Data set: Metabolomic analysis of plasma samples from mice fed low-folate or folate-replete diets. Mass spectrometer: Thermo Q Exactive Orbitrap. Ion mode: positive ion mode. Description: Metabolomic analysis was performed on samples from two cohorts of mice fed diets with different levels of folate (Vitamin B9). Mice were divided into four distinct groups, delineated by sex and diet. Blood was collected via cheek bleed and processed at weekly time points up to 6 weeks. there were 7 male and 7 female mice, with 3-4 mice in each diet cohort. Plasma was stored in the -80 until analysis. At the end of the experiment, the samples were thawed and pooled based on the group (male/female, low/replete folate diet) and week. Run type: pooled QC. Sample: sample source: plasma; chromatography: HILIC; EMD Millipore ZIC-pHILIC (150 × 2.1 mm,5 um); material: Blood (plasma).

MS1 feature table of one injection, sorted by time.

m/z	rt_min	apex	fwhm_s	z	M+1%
590.321	2.21	3.1e5	9	-	-
92.045	2.21	2.5e5	7	-	-
571.359	2.21	2.5e5	7	-	-
805.554	2.21	2.4e5	13	-	-
327.008	2.22	3.4e5	17	-	-
815.632	2.22	3.3e5	21	-	-
598.317	2.22	2.9e5	9	-	-
796.583	2.22	2.9e5	8	-	-
514.349	2.22	2.8e5	11	-	-
794.603	2.22	2.4e5	28	-	-
168.065	2.24	7.3e5	9	-	-
829.418	2.24	5.3e5	11	-	-
194.085	2.24	4.5e5	26	-	-
231.124	2.24	3.6e5	19	-	-
768.587	2.24	2.2e5	8	-	-
92.045	2.26	2.1e5	9	-	-
338.341	2.26	1.9e5	14	-	-
295.238	2.26	1.8e5	12	-	-
279.134	2.28	8.1e5	18	-	-
160.133	2.28	6.1e5	12	-	-
835.073	2.28	6.1e5	16	3	168
209.073	2.28	3.6e5	15	-	-
184.060	2.28	2.3e5	12	-	-
166.086	2.30	7.1e5	20	-	-
223.052	2.30	6.3e5	16	-	-
142.123	2.30	6.0e5	19	-	-
162.091	2.30	2.4e5	26	-	-
146.060	2.30	2.3e5	9	-	-
207.039	2.30	2.3e5	12	-	-
224.110	2.30	1.7e5	15	-	-
89.729	2.30	1.5e5	9	-	-
447.347	2.30	1.4e5	25	-	-
87.044	2.30	1.3e5	15	-	-
841.066	2.30	1.2e5	12	-	-
120.081	2.32	1.0e6	26	-	-
177.047	2.32	8.4e5	14	-	-
208.097	2.32	8.2e5	23	-	-
212.149	2.32	8.2e5	12	-	-
205.042	2.32	8.1e5	18	-	-
176.128	2.32	7.5e5	11	-	-
